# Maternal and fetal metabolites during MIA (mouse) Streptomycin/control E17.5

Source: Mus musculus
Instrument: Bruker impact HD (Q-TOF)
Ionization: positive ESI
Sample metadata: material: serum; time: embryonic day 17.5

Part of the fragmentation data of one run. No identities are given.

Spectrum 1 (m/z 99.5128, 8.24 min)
very strong (50-100%): 97.009 96.012
strong (15-50%): 98.008

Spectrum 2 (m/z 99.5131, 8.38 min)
very strong (50-100%): 97.010
strong (15-50%): 88.004 98.007 74.940

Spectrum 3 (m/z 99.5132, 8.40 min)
very strong (50-100%): 97.009 88.005
strong (15-50%): 98.008 97.030 96.005
medium (4-15%): 78.999 92.946

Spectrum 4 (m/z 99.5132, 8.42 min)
very strong (50-100%): 99.513 97.011
strong (15-50%): 88.004
medium (4-15%): 87.002 90.507

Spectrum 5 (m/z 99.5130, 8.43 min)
very strong (50-100%): 97.010 88.004
strong (15-50%): 98.009 79.019 90.948

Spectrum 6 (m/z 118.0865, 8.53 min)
very strong (50-100%): 118.088
medium (4-15%): 76.934
weak (0-4%): 104.940 111.954

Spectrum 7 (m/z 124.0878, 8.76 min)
very strong (50-100%): 124.088
medium (4-15%): 74.938

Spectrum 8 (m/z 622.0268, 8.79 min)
very strong (50-100%): 622.024
strong (15-50%): 619.362 455.992 620.366
medium (4-15%): 80.949 245.939 295.220 558.020 347.105 534.642

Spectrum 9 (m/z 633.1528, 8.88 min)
very strong (50-100%): 633.151
medium (4-15%): 373.099 225.046 371.100 300.064 223.058 167.058
weak (0-4%): 224.064 184.069 357.052

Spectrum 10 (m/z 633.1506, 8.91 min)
very strong (50-100%): 633.149
medium (4-15%): 225.041 223.066 357.062 359.026 446.096 87.045 287.007 371.096 361.028

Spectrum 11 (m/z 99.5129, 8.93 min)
very strong (50-100%): 97.011
strong (15-50%): 98.012 88.003 88.018 89.003
medium (4-15%): 76.967

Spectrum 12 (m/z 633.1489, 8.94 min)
very strong (50-100%): 633.152
strong (15-50%): 87.045 357.060
medium (4-15%): 268.987 373.109 203.128 316.108 417.259 300.064 193.003

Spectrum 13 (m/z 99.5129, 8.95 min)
very strong (50-100%): 97.010 99.515
medium (4-15%): 98.008 88.003

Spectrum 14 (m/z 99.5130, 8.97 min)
very strong (50-100%): 97.012 99.513 98.005
strong (15-50%): 88.001 95.518 97.514

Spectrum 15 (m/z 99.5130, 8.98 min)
very strong (50-100%): 97.010 88.004
strong (15-50%): 98.008

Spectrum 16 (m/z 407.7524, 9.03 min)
very strong (50-100%): 337.177 184.074
strong (15-50%): 189.010 131.000 174.992 199.020 183.029 201.026 278.106 153.007

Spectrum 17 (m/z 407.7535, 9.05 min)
very strong (50-100%): 86.096 337.164 407.758
strong (15-50%): 399.353 157.017 184.072 163.015 133.001 334.175 344.255

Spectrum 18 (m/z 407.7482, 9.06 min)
very strong (50-100%): 337.164 407.751
strong (15-50%): 339.163 184.074 189.011 163.017 239.056 338.174 405.170 97.100

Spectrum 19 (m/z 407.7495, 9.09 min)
very strong (50-100%): 335.155 337.161 189.005 184.069 407.755
strong (15-50%): 163.019 241.926 264.272 181.024 124.998

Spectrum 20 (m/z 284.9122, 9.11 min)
very strong (50-100%): 261.896 210.881 242.285 256.895 263.890 85.103 210.923 168.993 217.889
strong (15-50%): 283.268

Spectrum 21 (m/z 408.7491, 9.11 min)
very strong (50-100%): 337.168 109.102 339.167
strong (15-50%): 184.074 163.017 174.993 338.163 408.750 367.200 258.002

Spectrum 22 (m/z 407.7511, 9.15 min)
very strong (50-100%): 337.165
strong (15-50%): 189.007 334.174 184.070 163.020 109.101 125.002 259.998 269.001 167.003

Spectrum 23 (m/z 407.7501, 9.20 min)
very strong (50-100%): 337.171 184.072
strong (15-50%): 189.007 338.170 339.161 407.751 337.136 203.020 199.035 334.169

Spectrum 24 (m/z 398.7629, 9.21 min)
very strong (50-100%): 337.206 398.765 338.207
strong (15-50%): 184.072 86.099 320.213 396.405 142.003 319.209 339.220

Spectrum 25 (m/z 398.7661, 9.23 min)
very strong (50-100%): 337.204
strong (15-50%): 398.766 338.207 331.210
medium (4-15%): 133.976 313.210 163.016 351.836 379.757 117.963

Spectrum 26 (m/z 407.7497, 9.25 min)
very strong (50-100%): 337.168
strong (15-50%): 184.071 339.164
medium (4-15%): 185.010 337.129 334.169 183.030 189.009 95.085 253.080

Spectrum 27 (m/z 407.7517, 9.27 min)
very strong (50-100%): 337.166 184.073
strong (15-50%): 338.169 407.747 334.170 185.047 339.166 86.097 225.042 174.990

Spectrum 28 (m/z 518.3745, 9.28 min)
very strong (50-100%): 417.256 473.319 361.190 305.128 518.378
strong (15-50%): 249.069 418.255 474.323 362.193
medium (4-15%): 250.073

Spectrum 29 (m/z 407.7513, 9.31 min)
very strong (50-100%): 337.169 184.071 189.008 169.017
strong (15-50%): 339.153 334.171 338.175 203.022 125.002 253.073

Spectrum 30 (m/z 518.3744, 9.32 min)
very strong (50-100%): 473.323 361.193 518.375
strong (15-50%): 474.321 417.256 249.069 305.132 418.261 515.355 306.134
